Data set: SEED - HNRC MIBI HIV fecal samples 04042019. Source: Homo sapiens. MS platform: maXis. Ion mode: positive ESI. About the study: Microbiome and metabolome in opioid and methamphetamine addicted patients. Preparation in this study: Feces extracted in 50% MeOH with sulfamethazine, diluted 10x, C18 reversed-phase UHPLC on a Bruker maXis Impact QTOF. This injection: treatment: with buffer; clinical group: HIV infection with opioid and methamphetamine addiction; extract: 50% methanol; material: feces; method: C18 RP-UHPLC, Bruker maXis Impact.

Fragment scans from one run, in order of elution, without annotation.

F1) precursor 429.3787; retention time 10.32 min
{"mz_values": [137.098, 149.099, 163.114, 164.086, 165.094, 166.097, 177.094, 191.109, 205.125, 429.379],
 "intensity_values": [422, 563, 1291, 1620, 9999, 1384, 1199, 848, 1045, 764]}

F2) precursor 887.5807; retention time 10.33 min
{"mz_values": [531.247, 591.269, 592.272, 593.275, 608.273, 609.280, 610.282, 869.570, 870.576, 887.581],
 "intensity_values": [901, 9999, 3747, 734, 1389, 4523, 1909, 1219, 691, 2593]}

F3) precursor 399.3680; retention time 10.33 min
{"mz_values": [97.067, 109.068, 121.069, 123.082, 135.120, 137.100, 177.132, 381.362, 397.332, 399.366],
 "intensity_values": [5107, 9999, 674, 2021, 1067, 618, 940, 1432, 786, 4765]}

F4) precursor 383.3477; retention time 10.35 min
{"mz_values": [174.118, 186.118, 187.126, 188.129, 199.126, 200.134, 213.141, 368.324, 381.332, 383.347],
 "intensity_values": [263, 396, 7079, 1067, 442, 392, 367, 891, 633, 9999]}

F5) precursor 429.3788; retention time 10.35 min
{"mz_values": [149.099, 163.114, 164.085, 165.094, 166.098, 177.093, 191.110, 205.125, 219.141, 429.377],
 "intensity_values": [555, 1160, 964, 9999, 830, 604, 493, 1260, 466, 745]}

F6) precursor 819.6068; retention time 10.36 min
{"mz_values": [233.194, 234.198, 277.219, 309.285, 699.501, 815.614, 816.620, 817.081, 817.622, 819.607],
 "intensity_values": [180, 149, 378, 314, 149, 478, 900, 334, 641, 9999]}

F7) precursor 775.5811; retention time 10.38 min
{"mz_values": [233.194, 277.222, 283.267, 284.270, 771.583, 772.559, 773.052, 773.558, 774.051, 775.580],
 "intensity_values": [92, 149, 138, 100, 236, 799, 895, 434, 154, 9999]}

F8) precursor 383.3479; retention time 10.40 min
{"mz_values": [174.117, 186.118, 187.126, 188.129, 199.126, 200.133, 213.143, 368.325, 369.327, 383.348],
 "intensity_values": [270, 429, 7050, 930, 378, 365, 346, 853, 228, 9999]}

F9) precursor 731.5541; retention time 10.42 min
{"mz_values": [277.223, 283.268, 284.270, 419.258, 699.502, 728.563, 729.565, 731.554],
 "intensity_values": [54, 75, 59, 75, 66, 362, 156, 9999]}

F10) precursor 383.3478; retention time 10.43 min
{"mz_values": [174.117, 186.118, 187.126, 188.129, 199.126, 200.134, 213.143, 368.324, 369.328, 383.348],
 "intensity_values": [275, 513, 6879, 932, 366, 377, 402, 898, 267, 9999]}

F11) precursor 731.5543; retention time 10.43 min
{"mz_values": [233.194, 277.219, 493.316, 699.502, 727.562, 728.562, 729.568, 731.554],
 "intensity_values": [76, 110, 88, 51, 52, 694, 314, 9999]}

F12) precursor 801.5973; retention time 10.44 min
{"mz_values": [310.291, 740.538, 799.614, 801.597],
 "intensity_values": [56, 56, 72, 9999]}

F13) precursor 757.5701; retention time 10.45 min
{"mz_values": [310.284, 757.571],
 "intensity_values": [52, 9999]}

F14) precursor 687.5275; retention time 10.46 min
{"mz_values": [684.543, 685.566, 687.527],
 "intensity_values": [62, 54, 9999]}

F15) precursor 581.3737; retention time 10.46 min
{"mz_values": [252.269, 270.281, 272.259, 325.219, 326.222, 524.510, 564.541, 579.444, 579.499, 581.374],
 "intensity_values": [69, 127, 70, 1291, 287, 156, 73, 71, 80, 9999]}

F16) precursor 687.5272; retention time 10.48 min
{"mz_values": [284.270, 449.292, 684.534, 685.546, 687.527],
 "intensity_values": [82, 140, 261, 148, 9999]}

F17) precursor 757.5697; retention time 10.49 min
{"mz_values": [699.503, 700.508, 754.613, 755.582, 757.570],
 "intensity_values": [240, 105, 57, 71, 9999]}

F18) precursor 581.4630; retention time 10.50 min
{"mz_values": [243.127, 252.273, 270.282, 325.217, 326.223, 506.499, 524.508, 525.520, 566.519, 581.462],
 "intensity_values": [165, 669, 679, 3300, 1128, 247, 805, 317, 190, 9999]}

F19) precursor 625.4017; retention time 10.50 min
{"mz_values": [309.261, 355.268, 455.996, 477.998, 540.012, 558.020, 622.038, 623.040, 625.400],
 "intensity_values": [432, 428, 348, 498, 1066, 365, 9999, 2688, 5165]}

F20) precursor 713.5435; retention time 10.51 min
{"mz_values": [309.264, 310.288, 355.270, 430.303, 673.488, 674.485, 713.543],
 "intensity_values": [84, 52, 170, 60, 95, 78, 9999]}

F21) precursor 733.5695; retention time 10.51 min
{"mz_values": [309.282, 493.322, 673.489, 674.486, 675.498, 677.519, 699.506, 700.502, 731.556, 733.570],
 "intensity_values": [284, 206, 367, 159, 92, 133, 598, 258, 560, 9999]}

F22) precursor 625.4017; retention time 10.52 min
{"mz_values": [309.262, 355.269, 476.000, 477.996, 540.014, 558.025, 622.038, 623.041, 625.401],
 "intensity_values": [671, 656, 312, 593, 1120, 510, 9999, 2700, 5346]}

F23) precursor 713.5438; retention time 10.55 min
{"mz_values": [309.263, 337.254, 355.270, 356.269, 412.291, 431.310, 674.503, 675.503, 710.542, 713.545],
 "intensity_values": [92, 137, 109, 68, 99, 63, 61, 99, 67, 9999]}

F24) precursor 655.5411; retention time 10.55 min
{"mz_values": [145.104, 149.136, 245.158, 309.263, 310.266, 319.246, 337.258, 355.270, 356.274, 357.280],
 "intensity_values": [1706, 1252, 2384, 7978, 2289, 1359, 4289, 9999, 3125, 1118]}

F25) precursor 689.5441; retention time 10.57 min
{"mz_values": [133.089, 233.193, 309.285, 449.294, 450.299, 686.550, 687.533, 689.544],
 "intensity_values": [97, 67, 204, 450, 126, 56, 198, 9999]}

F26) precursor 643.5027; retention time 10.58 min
{"mz_values": [233.195, 277.220, 309.282, 357.285, 358.288, 359.292, 405.269, 640.515, 641.542, 643.502],
 "intensity_values": [236, 318, 456, 1261, 1346, 222, 823, 709, 1518, 9999]}

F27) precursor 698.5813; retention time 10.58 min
{"mz_values": [158.085, 201.168, 321.264, 323.280, 339.274, 341.290, 414.307, 415.309, 416.322, 417.326],
 "intensity_values": [2051, 1981, 1706, 2863, 2986, 4787, 9999, 3471, 8554, 2464]}

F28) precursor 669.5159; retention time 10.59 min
{"mz_values": [397.274, 557.389, 666.630, 667.539, 667.629, 669.516],
 "intensity_values": [80, 54, 118, 105, 125, 9999]}

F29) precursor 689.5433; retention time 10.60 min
{"mz_values": [189.165, 309.288, 419.260, 420.253, 449.296, 450.295, 686.404, 686.813, 687.543, 689.543],
 "intensity_values": [134, 236, 484, 239, 575, 217, 173, 137, 550, 9999]}

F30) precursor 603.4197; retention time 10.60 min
{"mz_values": [133.088, 165.094, 233.194, 277.224, 309.266, 355.268, 600.477, 601.482],
 "intensity_values": [465, 316, 461, 384, 443, 381, 9999, 2568]}

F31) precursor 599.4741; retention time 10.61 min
{"mz_values": [233.192, 277.217, 309.261, 337.259, 355.270, 487.348, 488.351, 596.481, 597.520, 599.473],
 "intensity_values": [94, 127, 129, 65, 185, 78, 69, 103, 150, 9999]}

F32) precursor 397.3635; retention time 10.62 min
{"mz_values": [174.118, 186.118, 187.126, 188.129, 199.126, 200.133, 213.142, 382.340, 383.342, 397.364],
 "intensity_values": [233, 280, 5956, 720, 254, 266, 373, 810, 247, 9999]}

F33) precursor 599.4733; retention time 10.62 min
{"mz_values": [233.192, 309.262, 337.260, 355.269, 487.345, 488.342, 596.489, 597.351, 597.515, 599.474],
 "intensity_values": [93, 392, 122, 188, 90, 94, 299, 149, 408, 9999]}

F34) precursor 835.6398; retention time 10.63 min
{"mz_values": [835.639],
 "intensity_values": [9999]}

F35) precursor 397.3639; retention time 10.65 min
{"mz_values": [174.118, 186.119, 187.126, 188.129, 199.127, 200.133, 213.142, 382.340, 383.344, 397.364],
 "intensity_values": [232, 277, 5834, 846, 308, 365, 252, 791, 206, 9999]}

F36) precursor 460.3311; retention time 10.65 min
{"mz_values": [194.030, 195.037, 196.022, 196.043, 460.331],
 "intensity_values": [1046, 622, 59, 156, 9999]}

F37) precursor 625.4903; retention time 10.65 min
{"mz_values": [393.976, 476.002, 477.997, 540.013, 558.022, 622.038, 623.041, 623.510, 625.489],
 "intensity_values": [361, 326, 493, 1437, 400, 9242, 2724, 1667, 9999]}

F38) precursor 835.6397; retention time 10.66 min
{"mz_values": [277.215, 666.527, 667.536, 668.533, 757.483, 832.054, 833.633, 835.639],
 "intensity_values": [76, 93, 185, 85, 95, 91, 100, 9999]}

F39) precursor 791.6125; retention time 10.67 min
{"mz_values": [537.353, 791.612],
 "intensity_values": [97, 9999]}

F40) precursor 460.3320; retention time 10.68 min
{"mz_values": [194.031, 195.037, 196.043, 460.331],
 "intensity_values": [1266, 884, 70, 9999]}

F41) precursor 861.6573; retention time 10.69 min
{"mz_values": [605.356, 858.906, 859.652, 860.077, 861.656],
 "intensity_values": [101, 76, 125, 76, 9999]}

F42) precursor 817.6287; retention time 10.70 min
{"mz_values": [537.350, 815.609, 817.629],
 "intensity_values": [115, 58, 9999]}

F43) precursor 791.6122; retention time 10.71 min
{"mz_values": [187.040, 361.235, 413.329, 414.322, 537.349, 788.619, 789.627, 791.613],
 "intensity_values": [70, 65, 110, 70, 90, 92, 109, 9999]}

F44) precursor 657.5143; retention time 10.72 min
{"mz_values": [323.276, 341.289, 416.319, 417.325, 590.518, 654.402, 654.521, 654.590, 655.560, 657.516],
 "intensity_values": [757, 829, 1036, 341, 231, 211, 245, 438, 1206, 9999]}

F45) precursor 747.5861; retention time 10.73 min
{"mz_values": [493.319, 747.585],
 "intensity_values": [160, 9999]}

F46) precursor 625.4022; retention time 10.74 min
{"mz_values": [393.975, 455.992, 477.992, 540.016, 541.018, 558.023, 622.037, 623.040, 625.401],
 "intensity_values": [432, 346, 434, 1083, 334, 445, 9999, 2600, 9931]}

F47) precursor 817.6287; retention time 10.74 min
{"mz_values": [537.347, 653.521, 757.483, 760.556, 813.889, 814.245, 814.544, 815.569, 815.651, 817.629],
 "intensity_values": [56, 123, 80, 83, 53, 63, 60, 59, 68, 9999]}

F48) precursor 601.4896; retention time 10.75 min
{"mz_values": [147.118, 361.241, 362.245, 541.437, 598.343, 598.508, 599.437, 599.488, 601.488],
 "intensity_values": [174, 1443, 365, 258, 157, 352, 163, 369, 9999]}

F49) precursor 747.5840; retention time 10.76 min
{"mz_values": [493.318, 701.520, 702.516, 703.536, 745.519, 745.561, 747.584],
 "intensity_values": [191, 460, 240, 54, 72, 61, 9999]}

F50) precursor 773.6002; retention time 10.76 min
{"mz_values": [493.318, 773.600],
 "intensity_values": [190, 9999]}

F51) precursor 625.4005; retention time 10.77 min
{"mz_values": [477.991, 540.012, 558.023, 622.036, 623.039, 625.400],
 "intensity_values": [476, 969, 359, 9999, 2617, 8437]}

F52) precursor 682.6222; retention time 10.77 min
{"mz_values": [255.214, 479.363, 481.365, 539.496, 567.504, 664.619, 679.537, 680.536, 680.599, 682.623],
 "intensity_values": [1470, 424, 415, 520, 443, 606, 960, 817, 475, 9999]}

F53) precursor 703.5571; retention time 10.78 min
{"mz_values": [419.253, 449.293, 450.295, 701.520, 703.557],
 "intensity_values": [56, 442, 78, 215, 9999]}

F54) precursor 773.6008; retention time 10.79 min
{"mz_values": [493.321, 494.322, 771.585, 773.600],
 "intensity_values": [158, 54, 83, 9999]}

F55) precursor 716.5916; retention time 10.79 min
{"mz_values": [215.183, 229.162, 321.262, 339.273, 340.276, 414.306, 415.309, 675.501, 713.453, 714.456],
 "intensity_values": [1049, 567, 1240, 2142, 720, 7074, 2619, 1306, 9999, 5820]}

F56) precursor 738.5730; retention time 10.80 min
{"mz_values": [277.214, 317.215, 454.296, 474.349, 677.531, 701.517, 702.520, 735.528, 736.491, 738.575],
 "intensity_values": [271, 1595, 254, 375, 245, 453, 338, 362, 245, 9999]}

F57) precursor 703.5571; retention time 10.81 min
{"mz_values": [419.258, 449.293, 450.299, 701.520, 703.557],
 "intensity_values": [61, 486, 108, 106, 9999]}

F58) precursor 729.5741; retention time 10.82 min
{"mz_values": [449.293, 450.298, 727.559, 729.572],
 "intensity_values": [386, 86, 92, 9999]}

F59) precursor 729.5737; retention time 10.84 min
{"mz_values": [449.294, 450.299, 675.504, 685.443, 686.448, 687.454, 727.557, 729.573],
 "intensity_values": [331, 88, 82, 450, 218, 88, 88, 9999]}

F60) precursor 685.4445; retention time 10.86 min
{"mz_values": [114.094, 255.214, 256.219, 405.268, 664.618, 682.560, 682.623, 683.534, 683.626, 685.445],
 "intensity_values": [70, 280, 88, 119, 59, 86, 971, 152, 790, 9999]}

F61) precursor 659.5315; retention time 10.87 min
{"mz_values": [357.285, 405.267, 406.266, 439.208, 495.273, 496.274, 551.335, 607.399, 608.401, 659.530],
 "intensity_values": [157, 899, 241, 211, 818, 123, 478, 291, 88, 9999]}

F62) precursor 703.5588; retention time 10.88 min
{"mz_values": [165.092, 233.193, 419.257, 449.293, 495.273, 551.329, 607.402, 625.393, 701.516, 703.557],
 "intensity_values": [347, 235, 1614, 287, 237, 370, 294, 239, 4248, 9999]}

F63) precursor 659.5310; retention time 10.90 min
{"mz_values": [357.281, 405.267, 406.270, 439.209, 495.273, 496.274, 551.336, 552.339, 607.400, 659.531],
 "intensity_values": [206, 814, 202, 357, 903, 150, 684, 124, 312, 9999]}

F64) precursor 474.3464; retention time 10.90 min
{"mz_values": [208.047, 209.052, 210.053, 474.347],
 "intensity_values": [1168, 552, 78, 9999]}

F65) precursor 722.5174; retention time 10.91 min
{"mz_values": [551.337, 675.504, 676.511, 685.445, 686.448, 719.518, 720.014],
 "intensity_values": [376, 1703, 738, 9999, 3039, 394, 417]}

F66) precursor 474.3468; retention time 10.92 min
{"mz_values": [208.046, 209.053, 210.054, 474.347],
 "intensity_values": [1473, 696, 130, 9999]}

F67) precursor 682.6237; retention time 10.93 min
{"mz_values": [255.215, 277.221, 405.269, 406.268, 495.277, 551.338, 607.400, 665.616, 680.610, 682.625],
 "intensity_values": [1673, 1036, 4279, 645, 922, 989, 557, 573, 735, 9999]}

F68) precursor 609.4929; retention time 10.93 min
{"mz_values": [133.088, 228.235, 325.218, 326.223, 327.228, 357.282, 408.386, 607.478, 607.532, 609.494],
 "intensity_values": [155, 168, 4111, 599, 320, 266, 202, 824, 280, 9999]}

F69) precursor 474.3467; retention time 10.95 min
{"mz_values": [208.046, 209.053, 210.054, 474.347],
 "intensity_values": [1493, 694, 98, 9999]}

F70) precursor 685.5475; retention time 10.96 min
{"mz_values": [161.135, 255.215, 256.218, 405.266, 664.613, 682.561, 682.624, 683.537, 683.626, 685.547],
 "intensity_values": [206, 619, 156, 681, 333, 344, 3525, 170, 2171, 9999]}

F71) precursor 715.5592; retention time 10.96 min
{"mz_values": [713.453, 713.588, 715.559],
 "intensity_values": [9999, 377, 9169]}

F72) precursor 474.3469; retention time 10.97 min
{"mz_values": [208.046, 209.053, 210.055, 474.347],
 "intensity_values": [1688, 742, 106, 9999]}

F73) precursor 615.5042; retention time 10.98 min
{"mz_values": [361.240, 362.242, 363.241, 613.521, 615.505],
 "intensity_values": [1243, 318, 59, 57, 9999]}

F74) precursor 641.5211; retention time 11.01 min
{"mz_values": [357.282, 361.242, 362.242, 529.392, 638.531, 639.508, 641.521],
 "intensity_values": [63, 993, 240, 70, 88, 138, 9999]}

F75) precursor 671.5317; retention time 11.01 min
{"mz_values": [323.277, 341.289, 416.322, 417.326, 669.427, 669.570, 671.531],
 "intensity_values": [560, 981, 1882, 402, 7621, 372, 9999]}

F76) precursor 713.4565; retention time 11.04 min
{"mz_values": [449.290, 460.286, 461.296, 710.533, 710.594, 711.564, 713.453],
 "intensity_values": [113, 430, 79, 85, 93, 113, 9999]}

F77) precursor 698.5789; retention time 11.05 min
{"mz_values": [149.138, 158.086, 177.129, 241.199, 323.277, 324.282, 341.289, 342.293, 416.322, 417.323],
 "intensity_values": [775, 709, 740, 870, 4616, 1261, 4426, 2129, 9999, 3286]}

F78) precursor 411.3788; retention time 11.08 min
{"mz_values": [186.118, 187.126, 188.128, 199.126, 201.142, 213.143, 382.341, 396.355, 397.358, 411.379],
 "intensity_values": [283, 4367, 573, 246, 798, 324, 228, 538, 270, 9999]}

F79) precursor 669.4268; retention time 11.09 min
{"mz_values": [109.103, 203.183, 213.168, 323.277, 324.283, 341.286, 416.321, 417.320, 667.531, 669.426],
 "intensity_values": [110, 92, 109, 294, 137, 322, 663, 174, 112, 9999]}

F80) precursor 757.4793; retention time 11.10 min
{"mz_values": [133.103, 411.167, 689.530, 701.514, 703.523, 754.515, 755.517, 755.578, 755.639, 757.479],
 "intensity_values": [143, 149, 331, 360, 160, 251, 256, 381, 197, 9999]}

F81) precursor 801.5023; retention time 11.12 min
{"mz_values": [669.433, 799.613, 801.510],
 "intensity_values": [341, 364, 9999]}

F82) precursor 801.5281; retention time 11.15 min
{"mz_values": [799.624],
 "intensity_values": [9999]}

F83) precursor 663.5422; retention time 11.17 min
{"mz_values": [121.066, 133.088, 233.196, 255.168, 463.359, 464.363, 660.542, 661.473, 661.527, 663.537],
 "intensity_values": [542, 784, 1058, 663, 3989, 1504, 854, 644, 1345, 9999]}

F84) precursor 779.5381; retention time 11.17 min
{"mz_values": [184.111, 277.220, 355.070, 641.524, 713.460, 717.577, 722.568, 777.610, 779.537],
 "intensity_values": [310, 291, 512, 482, 344, 451, 344, 463, 9999]}

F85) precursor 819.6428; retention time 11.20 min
{"mz_values": [277.219, 687.532, 703.535, 816.060, 817.564, 818.063, 819.641],
 "intensity_values": [230, 187, 182, 210, 4467, 4443, 9999]}

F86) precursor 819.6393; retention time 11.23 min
{"mz_values": [222.059, 816.591, 817.469, 817.567, 818.063, 819.641],
 "intensity_values": [306, 312, 439, 9999, 9765, 7411]}

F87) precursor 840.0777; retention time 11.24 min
{"mz_values": [187.036, 669.422, 721.643, 757.503, 758.481, 836.597, 837.091, 837.577, 837.909, 840.075],
 "intensity_values": [696, 783, 684, 957, 671, 2019, 1579, 1951, 802, 9999]}

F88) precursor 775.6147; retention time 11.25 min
{"mz_values": [493.319, 639.539, 641.518, 691.530, 772.036, 772.539, 772.599, 773.536, 774.038, 775.615],
 "intensity_values": [182, 132, 93, 112, 263, 238, 131, 2403, 2189, 9999]}

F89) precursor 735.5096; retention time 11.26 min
{"mz_values": [133.089, 187.039, 233.188, 474.343, 625.402, 669.427, 732.554, 733.525, 733.585, 735.511],
 "intensity_values": [437, 483, 312, 444, 488, 851, 630, 366, 776, 9999]}

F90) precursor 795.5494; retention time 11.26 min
{"mz_values": [277.219, 713.449, 714.467, 730.543, 757.487, 792.553, 793.049, 793.491, 793.554, 795.546],
 "intensity_values": [545, 1155, 303, 652, 386, 2632, 1897, 300, 2069, 9999]}

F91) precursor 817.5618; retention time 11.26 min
{"mz_values": [165.092, 625.396, 757.484, 801.504, 814.573, 815.084, 815.571, 815.693, 817.563],
 "intensity_values": [240, 226, 480, 289, 1760, 815, 797, 271, 9999]}

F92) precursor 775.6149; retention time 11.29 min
{"mz_values": [773.441, 773.535, 774.037, 775.614],
 "intensity_values": [283, 7875, 6850, 9999]}

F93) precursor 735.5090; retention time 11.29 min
{"mz_values": [187.041, 277.222, 438.807, 537.343, 569.535, 669.424, 732.590, 733.584, 735.508],
 "intensity_values": [1830, 333, 333, 325, 474, 905, 3149, 2273, 9999]}

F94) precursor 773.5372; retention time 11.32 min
{"mz_values": [233.193, 277.217, 405.270, 495.275, 625.396, 713.443, 770.530, 771.039, 771.533, 773.534],
 "intensity_values": [352, 601, 229, 229, 460, 253, 1534, 1896, 1163, 9999]}

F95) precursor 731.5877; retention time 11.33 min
{"mz_values": [187.039, 449.295, 569.538, 728.015, 728.505, 729.430, 729.507, 729.597, 730.010, 731.587],
 "intensity_values": [228, 341, 72, 197, 127, 98, 692, 115, 565, 9999]}

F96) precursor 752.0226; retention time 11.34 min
{"mz_values": [277.222, 472.327, 669.429, 683.503, 703.533, 748.520, 749.019, 749.518, 750.016, 752.025],
 "intensity_values": [379, 659, 640, 1268, 748, 1491, 1823, 871, 462, 9999]}

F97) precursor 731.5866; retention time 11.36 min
{"mz_values": [187.039, 449.295, 569.533, 728.008, 729.430, 729.510, 729.607, 730.011, 731.588],
 "intensity_values": [365, 402, 256, 183, 218, 4309, 186, 4199, 9999]}

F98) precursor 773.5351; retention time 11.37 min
{"mz_values": [639.534, 669.425, 703.532, 713.456, 757.480, 770.535, 770.602, 771.031, 771.601, 773.535],
 "intensity_values": [250, 384, 492, 412, 254, 532, 419, 428, 264, 9999]}

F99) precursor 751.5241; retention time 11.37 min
{"mz_values": [669.419, 683.507, 684.508, 703.532, 704.538, 705.530, 748.516, 749.028, 749.519, 751.521],
 "intensity_values": [774, 756, 442, 4182, 1654, 488, 2386, 915, 1406, 9999]}

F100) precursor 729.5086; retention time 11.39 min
{"mz_values": [187.037, 581.369, 669.430, 713.448, 726.503, 726.593, 727.005, 727.512, 727.588, 729.508],
 "intensity_values": [364, 271, 390, 319, 1688, 305, 2075, 1194, 267, 9999]}
